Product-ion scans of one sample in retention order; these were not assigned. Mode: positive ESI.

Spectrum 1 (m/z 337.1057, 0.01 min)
[276.9074,32], [290.8968,19], [294.9182,100], [295.9139,12], [296.9167,15], [308.9085,32], [312.9295,77], [313.9273,11], [314.9239,11], [337.1068,34]

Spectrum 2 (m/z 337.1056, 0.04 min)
[276.9088,33], [290.8983,30], [294.9185,100], [295.9190,24], [296.9201,20], [308.9081,41], [312.9281,80], [313.9324,19], [314.9205,16], [337.1055,34]

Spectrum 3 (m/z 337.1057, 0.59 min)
[269.9198,20], [276.9095,32], [290.8991,25], [294.9192,100], [296.9197,13], [299.9016,15], [308.9100,35], [312.9290,81], [313.9308,18], [337.1057,42]

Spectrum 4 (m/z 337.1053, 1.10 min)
[269.9194,26], [276.9075,34], [290.8993,18], [294.9193,100], [295.9155,14], [299.9050,19], [308.9084,40], [312.9297,77], [313.9306,15], [337.1047,42]

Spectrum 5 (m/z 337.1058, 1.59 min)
[276.9099,27], [290.8995,21], [294.9209,100], [295.9199,14], [299.8987,15], [308.9092,41], [312.9284,70], [313.9305,19], [326.9184,14], [337.1040,28]

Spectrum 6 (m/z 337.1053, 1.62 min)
[258.8945,13], [276.9081,26], [290.8997,25], [294.9189,100], [295.9225,26], [299.9074,19], [308.9082,42], [312.9301,69], [314.9244,14], [337.1035,22]

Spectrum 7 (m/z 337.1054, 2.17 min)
[258.9044,12], [276.9086,27], [290.8982,19], [294.9198,100], [295.9203,22], [296.9201,15], [299.9046,16], [308.9073,32], [312.9295,91], [337.1067,38]

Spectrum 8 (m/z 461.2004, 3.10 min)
[129.1037,2], [336.9044,2], [350.8718,3], [368.8862,4], [374.8562,2], [392.8534,2], [428.8529,3], [459.1844,14], [461.1991,100]

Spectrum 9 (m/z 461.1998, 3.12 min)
[129.1026,3], [139.1121,6], [162.0201,4], [179.0487,6], [196.1172,3], [368.8870,4], [428.8521,8], [446.8599,6], [459.1832,32], [461.1999,100]

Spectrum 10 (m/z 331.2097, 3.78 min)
[260.9197,10], [269.9233,10], [308.9119,8], [329.1937,6], [331.2114,100]

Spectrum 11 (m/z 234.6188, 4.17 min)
[77.0411,40], [141.0222,37], [158.9287,46], [176.9380,40], [193.9487,74], [194.9515,49], [198.9325,100], [210.9536,45], [215.0234,57], [216.9403,91]

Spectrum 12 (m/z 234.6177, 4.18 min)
[115.0536,38], [151.0113,33], [158.9288,46], [174.9865,37], [194.9499,100], [198.9298,99], [200.9497,68], [216.9382,88], [217.9417,35], [232.9359,54]

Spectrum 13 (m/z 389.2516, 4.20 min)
[81.0704,3], [202.1081,3], [318.9042,7], [328.8880,5], [329.8825,4], [336.9163,10], [354.9252,5], [364.9121,8], [387.2327,4], [389.2510,100]

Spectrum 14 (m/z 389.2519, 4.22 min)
[260.9197,5], [318.9047,7], [329.8901,5], [336.9149,18], [346.8987,8], [354.9243,5], [359.8745,6], [364.9104,10], [387.2372,8], [389.2519,100]

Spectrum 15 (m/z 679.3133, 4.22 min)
[120.0820,3], [159.0911,3], [184.0742,4], [337.1140,3], [603.7892,3], [676.8104,5], [677.2961,6], [679.3137,100]

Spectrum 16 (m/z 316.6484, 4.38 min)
[105.0331,16], [149.0616,46], [172.9525,9], [184.0733,18], [207.0336,17], [225.0459,42], [232.9365,9], [243.0564,100], [244.0639,12], [253.0780,10]

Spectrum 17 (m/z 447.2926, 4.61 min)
[202.1040,7], [262.9199,11], [271.9248,6], [350.8694,6], [368.8878,7], [428.8542,8], [445.2779,7], [447.2950,100]

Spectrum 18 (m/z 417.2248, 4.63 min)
[229.0766,17], [247.0865,38], [259.1240,16], [269.1052,44], [287.1167,63], [351.1852,64], [369.1961,100], [387.2048,96], [388.2088,20], [417.2284,29]

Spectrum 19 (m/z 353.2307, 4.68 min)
[98.0598,13], [124.0762,11], [126.0933,7], [129.0703,10], [131.0861,11], [138.0934,12], [183.1185,12], [247.0856,13], [268.1703,10], [353.2300,100]

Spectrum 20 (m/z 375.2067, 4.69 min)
[121.0511,4], [134.0592,5], [135.0670,11], [145.0519,4], [290.8973,4], [308.9067,3], [354.8900,12], [372.9022,3], [373.1870,11], [375.2050,100]

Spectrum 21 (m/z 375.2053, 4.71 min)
[123.1186,2], [135.0656,5], [148.0743,2], [290.8960,5], [308.9093,6], [331.2143,2], [354.8807,7], [355.8901,3], [373.1893,10], [375.2050,100]

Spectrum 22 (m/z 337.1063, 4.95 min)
[116.0707,8], [142.0863,12], [154.1351,12], [166.1332,14], [226.1564,100], [227.1593,11], [294.9194,18], [308.9092,9], [312.9307,14], [337.1059,12]

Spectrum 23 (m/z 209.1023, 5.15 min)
[84.9604,49], [138.9642,17], [152.9535,9], [156.9756,27], [158.9911,11], [170.9625,7], [174.9854,100], [175.9853,8], [176.9839,11], [184.9697,41]

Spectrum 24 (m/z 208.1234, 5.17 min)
[84.9605,60], [102.9713,14], [120.9534,13], [138.9649,21], [156.9755,27], [158.9874,10], [174.9853,100], [176.9799,14], [184.9702,44], [192.9979,10]

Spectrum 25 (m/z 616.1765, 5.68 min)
[498.1479,1], [540.0039,1], [555.1672,2], [557.1636,28], [558.1671,11], [559.1711,2], [614.1807,7], [616.1778,100]

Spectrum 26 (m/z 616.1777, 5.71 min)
[498.1507,2], [555.1687,3], [557.1646,33], [558.1668,13], [559.1683,3], [614.1805,7], [616.1779,100]

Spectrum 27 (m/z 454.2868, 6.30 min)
[255.2326,100], [256.2369,20], [311.2585,6], [313.2755,21], [314.2816,4]

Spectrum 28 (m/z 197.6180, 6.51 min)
[81.0713,55], [128.9857,51], [130.0478,53], [151.0672,58], [155.0356,47], [174.9765,79], [176.9818,66], [185.0505,100], [189.0443,47], [193.0376,55]

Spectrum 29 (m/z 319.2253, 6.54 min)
[81.0721,32], [97.9705,37], [110.9754,44], [128.9873,64], [146.9989,49], [165.0097,34], [208.0618,45], [232.9359,60], [317.1782,100], [319.2266,50]

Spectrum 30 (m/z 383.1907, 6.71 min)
[184.0730,8], [227.0596,19], [275.0945,9], [283.2637,16], [308.2933,7], [337.2062,25], [355.2196,7], [365.1786,100], [366.1822,25], [383.1911,42]

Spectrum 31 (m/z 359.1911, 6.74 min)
[128.9860,5], [146.9960,5], [183.0345,5], [201.0433,6], [247.0656,7], [254.0822,7], [265.0768,7], [341.1804,91], [342.1845,15], [359.1904,100]

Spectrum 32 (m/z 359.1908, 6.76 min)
[115.9795,3], [129.9944,3], [165.0090,5], [201.0445,8], [247.0666,9], [254.0837,8], [265.0744,9], [341.1795,80], [342.1846,16], [359.1901,100]

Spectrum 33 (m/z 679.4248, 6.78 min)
[341.1795,36], [342.1825,6], [359.1907,100], [360.1937,22], [361.1985,4], [377.2010,49], [378.2044,12]

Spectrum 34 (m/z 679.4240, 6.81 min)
[184.0733,13], [283.2629,11], [341.1808,40], [342.1816,10], [359.1900,100], [360.1927,22], [361.1986,6], [377.2003,55], [378.2045,15], [476.2357,6]

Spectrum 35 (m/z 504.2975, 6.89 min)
[102.0919,12], [283.2643,100], [284.2675,24], [380.3149,5], [504.2970,24]

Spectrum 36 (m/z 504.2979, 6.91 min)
[102.0918,12], [283.2645,100], [284.2681,20], [380.3148,6], [504.2968,27]

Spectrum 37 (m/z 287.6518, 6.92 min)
[180.0816,100], [181.0853,15], [182.0952,4], [275.1552,13]

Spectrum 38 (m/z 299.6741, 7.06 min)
[104.1065,57], [112.9917,33], [136.9308,44], [154.9427,65], [172.9539,72], [184.0736,100], [190.9631,71], [216.9775,31], [228.9797,50], [248.9417,25]

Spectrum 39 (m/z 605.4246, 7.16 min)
[104.1078,3], [184.0749,24], [185.0789,2], [283.2602,2], [311.2963,5], [463.3445,3], [465.3625,3], [477.2316,3], [605.4249,100]

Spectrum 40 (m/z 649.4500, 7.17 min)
[184.0745,85], [185.0792,3], [341.2975,3], [646.4041,6], [649.4490,100]

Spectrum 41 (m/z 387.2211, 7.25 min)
[163.0152,4], [283.2644,100], [284.2666,40], [331.2147,5], [337.2064,8], [369.2100,32], [370.2148,10], [384.3545,5], [385.2917,42], [387.2222,30]

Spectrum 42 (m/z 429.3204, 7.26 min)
[124.9999,5], [184.0742,7], [216.9812,4], [250.9445,6], [264.2696,4], [309.2770,7], [369.2101,10], [387.2190,7], [426.3242,4], [429.3192,100]

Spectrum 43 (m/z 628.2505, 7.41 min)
[184.0737,12], [311.2953,100], [312.2986,19], [341.2390,11], [359.2487,13], [504.2673,48], [505.2708,20], [522.2745,15], [532.3290,17], [628.2526,15]

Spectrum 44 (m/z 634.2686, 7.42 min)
[142.9389,7], [184.0740,14], [204.0315,16], [311.2962,100], [312.2998,23], [368.3548,15], [510.2837,35], [511.2827,14], [512.2860,4], [634.2686,49]

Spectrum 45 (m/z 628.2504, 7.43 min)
[184.0745,12], [311.2961,100], [312.2978,16], [359.2466,16], [424.3088,12], [504.2676,53], [505.2743,19], [522.2779,17], [532.3256,19], [628.2474,12]

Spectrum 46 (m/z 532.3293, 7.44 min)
[102.0920,9], [228.9688,6], [311.2548,6], [311.2949,100], [312.2972,14], [313.2067,8], [331.2139,10], [408.3411,6], [449.1880,8], [532.3256,32]

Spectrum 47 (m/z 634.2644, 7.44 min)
[142.9411,6], [184.0730,16], [204.0290,16], [311.2957,100], [312.2997,20], [368.3527,16], [369.3613,5], [510.2854,41], [511.2841,10], [634.2705,38]

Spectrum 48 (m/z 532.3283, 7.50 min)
[102.0915,11], [311.2953,100], [312.2994,23], [408.3452,9], [532.3284,37]

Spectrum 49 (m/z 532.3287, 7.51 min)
[102.0917,13], [311.2950,100], [312.2990,25], [313.3025,3], [408.3454,7], [532.3286,35]

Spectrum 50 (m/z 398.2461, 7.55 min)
[86.0978,7], [163.0161,12], [184.0729,13], [297.2791,21], [311.2958,30], [331.2133,7], [337.2070,36], [339.2218,17], [357.2332,12], [398.2468,100]

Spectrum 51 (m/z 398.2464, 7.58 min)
[163.0171,20], [184.0732,21], [297.2785,22], [311.1889,13], [311.2906,16], [337.2053,51], [338.2100,14], [339.2183,36], [357.2260,16], [398.2461,100]

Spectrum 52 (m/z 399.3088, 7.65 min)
[125.0006,3], [163.0174,3], [184.0734,3], [297.2792,6], [319.1953,4], [331.2159,6], [337.2056,16], [339.2212,12], [355.2179,3], [399.3094,100]

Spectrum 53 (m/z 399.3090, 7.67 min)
[86.0968,7], [124.9997,8], [184.0732,6], [198.9680,5], [331.2169,6], [337.2068,22], [339.2210,12], [355.2161,5], [357.2279,6], [399.3089,100]

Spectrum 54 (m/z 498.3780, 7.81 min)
[184.0736,17], [216.9787,27], [258.0411,19], [264.2686,50], [362.2611,71], [362.7587,31], [371.2654,100], [371.7668,55], [380.2715,41], [380.7720,19]

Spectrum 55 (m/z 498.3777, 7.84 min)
[184.0749,17], [198.9690,14], [216.9794,17], [258.0424,16], [264.2697,44], [362.2627,65], [362.7592,31], [371.2671,100], [371.7682,62], [380.2700,31]

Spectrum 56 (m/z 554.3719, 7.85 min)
[299.1974,5], [311.2918,3], [343.2013,3], [417.3139,3], [425.3123,3], [425.8144,3], [426.3196,10], [426.8229,5], [504.3402,3], [554.3721,100]

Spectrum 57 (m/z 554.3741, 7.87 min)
[184.0744,4], [216.9777,3], [264.2715,3], [299.1978,5], [343.1930,3], [417.3180,7], [426.3200,9], [426.8189,6], [506.3623,3], [554.3741,100]

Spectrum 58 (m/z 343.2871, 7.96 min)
[125.0004,20], [148.0060,16], [183.0340,18], [184.0437,16], [184.0753,100], [201.0398,21], [211.0670,16], [229.0773,15], [264.2682,89]

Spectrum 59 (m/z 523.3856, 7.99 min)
[184.0743,15], [198.9718,11], [216.9779,12], [264.2679,19], [362.2596,59], [362.7629,26], [371.2674,100], [371.7663,44], [372.2719,19], [380.2715,34]

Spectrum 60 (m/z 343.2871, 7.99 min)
[184.0735,100], [185.0805,17], [264.2714,58], [337.2047,19], [341.1928,13]

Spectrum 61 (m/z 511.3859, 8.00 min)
[184.0745,12], [198.9696,13], [258.0421,16], [264.2678,32], [362.2633,43], [362.7606,20], [371.2657,100], [371.7688,54], [380.2699,37], [380.7747,17]

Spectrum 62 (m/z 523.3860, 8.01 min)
[184.0720,12], [264.2675,8], [337.2057,8], [343.1940,13], [362.2568,11], [371.2651,26], [371.7692,13], [380.2725,10], [520.2654,100], [521.2663,28]

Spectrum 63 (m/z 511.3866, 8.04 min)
[198.9686,14], [258.0422,18], [264.2697,25], [362.2600,55], [362.7640,26], [371.2654,100], [371.7668,61], [372.2698,12], [380.2701,35], [380.7728,21]

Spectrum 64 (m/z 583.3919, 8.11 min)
[184.0732,2], [371.2621,1], [389.2577,1], [506.3596,1], [580.8512,1], [581.3930,1], [583.3937,100]

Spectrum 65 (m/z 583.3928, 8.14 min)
[184.0731,2], [203.1118,1], [283.2624,1], [331.2123,1], [580.3838,2], [583.3943,100]

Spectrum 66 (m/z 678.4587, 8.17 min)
[184.0746,39], [185.0751,3], [283.2632,2], [297.2813,5], [311.2975,7], [371.7606,2], [495.4004,3], [678.4530,100]

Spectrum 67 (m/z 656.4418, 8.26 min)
[184.0709,6], [269.2500,5], [283.2622,20], [297.2815,13], [311.2939,9], [653.4129,10], [654.6028,9], [656.4378,100]

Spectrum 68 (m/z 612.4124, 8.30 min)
[184.0714,2], [609.4088,1], [612.4143,100]

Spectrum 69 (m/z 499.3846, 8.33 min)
[198.9684,22], [216.9768,16], [264.2702,48], [362.2631,52], [362.7618,32], [371.2659,100], [371.7660,41], [380.2694,28], [380.7712,15], [497.2798,14]

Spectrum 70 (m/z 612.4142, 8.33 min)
[184.0751,1], [283.2617,1], [331.2144,2], [563.3868,1], [573.4200,1], [609.3361,1], [612.4136,100]

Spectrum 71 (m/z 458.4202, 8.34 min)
[325.3192,4], [339.2237,3], [339.3256,100], [340.3311,30], [456.4047,8], [458.4164,11]

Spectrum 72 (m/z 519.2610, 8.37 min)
[184.0761,5], [264.2680,12], [362.2587,19], [362.7604,7], [363.2626,5], [371.2665,43], [371.7675,21], [380.2700,22], [380.7710,7], [519.2606,100]

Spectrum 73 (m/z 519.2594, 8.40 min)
[184.0772,3], [264.2692,3], [362.2603,7], [362.7603,4], [371.2647,15], [371.7668,7], [380.2678,6], [380.7719,4], [516.3972,6], [519.2602,100]

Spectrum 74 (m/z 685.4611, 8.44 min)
[184.0739,4], [283.2664,6], [297.2776,17], [298.2840,6], [311.2955,37], [312.2982,13], [398.3604,8], [682.6326,15], [683.6348,10], [685.4609,100]

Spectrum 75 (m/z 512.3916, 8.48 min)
[198.9673,14], [258.0394,11], [264.2664,22], [265.2737,11], [362.2607,46], [362.7637,21], [371.2661,100], [371.7680,31], [372.2626,9], [380.2698,40]

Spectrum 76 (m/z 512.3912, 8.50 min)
[184.0752,12], [258.0410,13], [264.2700,15], [362.2602,40], [362.7607,18], [371.2642,100], [371.7656,28], [380.2674,28], [380.7706,14], [436.2150,10]

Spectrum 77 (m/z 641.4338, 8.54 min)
[117.0923,1], [255.2336,10], [256.2435,1], [283.2622,40], [284.2669,8], [311.2932,12], [312.2971,2], [639.3904,6], [641.4325,100]

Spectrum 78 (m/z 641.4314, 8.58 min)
[255.2323,8], [256.2339,1], [283.2637,24], [284.2670,5], [285.2660,1], [311.2957,8], [312.2967,2], [620.7384,1], [639.3928,2], [641.4330,100]

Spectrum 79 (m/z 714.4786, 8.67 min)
[184.0738,24], [185.0767,2], [239.2385,2], [263.2366,3], [306.2780,3], [575.5016,31], [576.4565,2], [576.5039,13], [577.5120,2], [714.4813,100]

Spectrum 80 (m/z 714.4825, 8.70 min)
[119.0869,4], [184.0735,40], [263.2427,5], [311.2922,6], [575.5020,74], [576.5019,23], [577.5145,4], [711.4514,4], [714.4830,100]

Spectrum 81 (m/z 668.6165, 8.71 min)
[184.0745,3], [283.2619,100], [284.2651,18], [311.2938,96], [312.2968,18], [668.6150,49]

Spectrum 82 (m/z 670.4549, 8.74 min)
[283.2626,68], [284.2650,14], [285.2679,2], [311.2938,67], [312.2963,15], [313.2950,2], [668.6171,35], [670.4535,100]

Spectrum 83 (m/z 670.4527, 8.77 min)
[283.2631,53], [284.2649,12], [311.2939,52], [312.2964,10], [668.6146,26], [670.4544,100]

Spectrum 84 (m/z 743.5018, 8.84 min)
[120.9656,4], [164.0084,6], [184.0729,100], [185.0757,5], [601.5162,31], [602.5182,13], [603.5239,4], [703.4606,9], [704.4746,3], [743.5002,61]

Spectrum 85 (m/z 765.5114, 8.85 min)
[184.0727,100], [185.0759,7], [625.5149,5], [765.5138,28]

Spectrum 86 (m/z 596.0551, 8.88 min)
[593.3696,4], [596.0535,100]

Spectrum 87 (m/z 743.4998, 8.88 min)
[164.0091,5], [184.0729,100], [599.5015,4], [601.5169,29], [602.5212,14], [603.5269,3], [605.4803,4], [703.4606,10], [743.4985,71]

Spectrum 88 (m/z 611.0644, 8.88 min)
[255.2321,4], [283.2646,8], [611.0650,100]

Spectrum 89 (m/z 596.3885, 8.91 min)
[595.3656,3], [596.0517,100], [596.3873,89], [596.7225,55]

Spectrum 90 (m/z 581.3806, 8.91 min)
[158.9624,4], [240.9190,4], [330.8884,5], [382.8358,5], [581.3783,100]

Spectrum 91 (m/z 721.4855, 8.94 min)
[184.0729,61], [185.0757,10], [279.2655,11], [361.2710,62], [362.2772,15], [364.2603,16], [542.4861,17], [583.5067,8], [666.4785,13], [721.4865,100]

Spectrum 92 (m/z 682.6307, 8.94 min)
[283.2643,20], [297.2794,51], [298.2806,18], [311.2936,100], [312.2946,24], [398.3625,20], [399.3636,8], [659.4249,5], [659.7630,6], [682.6265,53]

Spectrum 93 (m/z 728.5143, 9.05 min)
[146.9809,87], [184.0725,100], [523.4680,35], [544.4997,32], [545.4499,28], [668.4960,45], [669.4388,40], [669.4921,20], [670.4465,22], [728.5110,56]

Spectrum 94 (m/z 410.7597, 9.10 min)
[86.0949,8], [124.9990,11], [163.0143,20], [184.0709,11], [311.2953,9], [331.2127,10], [343.1917,100], [344.1985,29], [361.2025,51], [362.1999,11]

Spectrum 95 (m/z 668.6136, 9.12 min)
[283.2614,100], [284.2644,21], [311.2919,93], [312.2964,23], [313.2986,3], [668.6127,52]

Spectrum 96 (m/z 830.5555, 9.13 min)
[146.9811,65], [184.0725,100], [647.4958,51], [648.4979,22], [649.5078,29], [771.4860,41], [772.4903,26], [773.4984,24], [828.5392,17], [830.5589,73]

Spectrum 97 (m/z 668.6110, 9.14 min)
[283.2612,93], [284.2639,19], [311.2917,100], [312.2956,19], [668.6123,46]

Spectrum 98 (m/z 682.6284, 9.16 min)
[283.2616,17], [297.2753,44], [298.2794,14], [311.2915,100], [312.2966,20], [398.3599,14], [679.1061,41], [679.4408,40], [679.7760,15], [682.6283,53]

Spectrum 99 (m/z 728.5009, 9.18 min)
[146.9804,29], [184.0721,100], [523.4648,9], [524.4729,5], [544.4996,4], [545.4477,12], [668.4932,5], [669.4386,13], [670.4443,6], [728.4951,76]

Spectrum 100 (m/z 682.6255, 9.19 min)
[283.2612,21], [297.2766,47], [298.2799,10], [311.2921,100], [312.2937,16], [398.3563,21], [679.1053,33], [679.4388,25], [679.7682,12], [682.6289,53]

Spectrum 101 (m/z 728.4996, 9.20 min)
[146.9807,26], [184.0722,100], [523.4662,11], [524.4717,4], [545.4482,10], [546.4538,5], [668.4928,5], [669.4409,14], [670.4398,6], [728.4943,85]

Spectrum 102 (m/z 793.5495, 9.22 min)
[146.9811,9], [184.0722,100], [185.0752,9], [605.5436,7], [611.4571,5], [651.5276,36], [652.5313,14], [653.5353,5], [782.5609,5], [790.5598,5]

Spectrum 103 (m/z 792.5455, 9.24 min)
[146.9810,9], [184.0719,100], [185.0742,6], [605.5420,6], [621.4788,5], [651.5276,29], [652.5314,15], [745.4702,5], [782.5601,7], [790.5629,6]

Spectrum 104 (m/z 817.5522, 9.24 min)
[146.9807,17], [184.0721,100], [185.0740,7], [621.4791,11], [647.4908,7], [745.4720,9], [771.4879,9], [804.5427,20], [805.5445,11], [814.5344,6]

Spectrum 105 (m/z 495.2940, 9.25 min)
[158.9632,3], [495.2946,100]

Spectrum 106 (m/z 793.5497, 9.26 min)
[146.9814,15], [184.0719,100], [185.0754,7], [605.5441,8], [651.5284,34], [652.5301,18], [653.5455,5], [731.4917,5], [745.4700,5], [790.5637,7]

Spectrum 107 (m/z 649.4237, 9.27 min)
[269.2487,6], [283.2645,7], [297.2764,5], [311.2924,5], [647.3809,3], [649.4223,100]

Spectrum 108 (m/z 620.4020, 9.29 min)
[393.9660,18], [413.9713,13], [415.9663,13], [455.9854,14], [475.9883,21], [477.9839,30], [539.9977,100], [540.9996,9], [558.0096,36], [620.4028,71]

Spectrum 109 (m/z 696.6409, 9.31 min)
[311.2912,100], [312.2953,25], [696.6414,32]

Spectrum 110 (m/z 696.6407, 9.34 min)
[311.2907,100], [312.2941,23], [696.6404,26]

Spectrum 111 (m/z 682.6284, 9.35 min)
[283.2593,17], [284.2619,4], [297.2754,47], [298.2789,17], [311.2919,100], [312.2942,20], [398.3588,14], [399.3618,7], [679.4310,6], [682.6284,52]

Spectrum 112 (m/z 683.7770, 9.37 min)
[283.2606,28], [284.2610,5], [297.2761,57], [298.2787,12], [311.2318,5], [311.2914,100], [312.2946,22], [398.3574,19], [399.3582,4], [683.7759,99]

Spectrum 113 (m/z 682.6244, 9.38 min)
[283.2615,25], [284.2596,4], [297.2750,45], [298.2812,7], [309.2805,3], [311.2913,100], [312.2941,21], [398.3609,13], [679.4497,8], [682.6273,55]

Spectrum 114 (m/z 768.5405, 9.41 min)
[146.9812,30], [184.0721,100], [185.0755,7], [627.5287,27], [628.5344,15], [707.4884,8], [747.1545,7], [754.5252,8], [765.0032,11], [765.5000,9]

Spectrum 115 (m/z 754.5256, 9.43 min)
[146.9805,26], [184.0716,100], [185.0746,3], [549.4815,9], [571.4617,12], [572.4650,4], [695.4532,13], [696.4551,5], [697.4658,5], [754.5245,21]

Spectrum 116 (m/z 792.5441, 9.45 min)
[146.9800,32], [184.0714,100], [185.0760,10], [605.5411,11], [621.4734,14], [651.5269,12], [745.4650,9], [780.5399,15], [781.5439,8], [790.5325,7]

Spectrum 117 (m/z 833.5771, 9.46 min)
[146.9801,94], [184.0713,79], [647.4918,69], [648.4954,38], [649.5061,54], [771.4827,48], [773.4979,42], [830.5563,100], [831.0573,35], [831.5573,63]

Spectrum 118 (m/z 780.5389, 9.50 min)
[146.9802,53], [184.0712,100], [575.4953,13], [597.4766,29], [598.4795,12], [599.4887,7], [721.4667,27], [722.4695,13], [723.4797,10], [780.5389,48]

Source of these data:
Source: Mus musculus
Instrument: impact
Preparation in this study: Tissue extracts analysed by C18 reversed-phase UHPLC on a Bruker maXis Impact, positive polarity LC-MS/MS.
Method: C18 RP-UHPLC positive maXis Impact
Treatment: Trichomonas colonization
Material: cervix
Keywords: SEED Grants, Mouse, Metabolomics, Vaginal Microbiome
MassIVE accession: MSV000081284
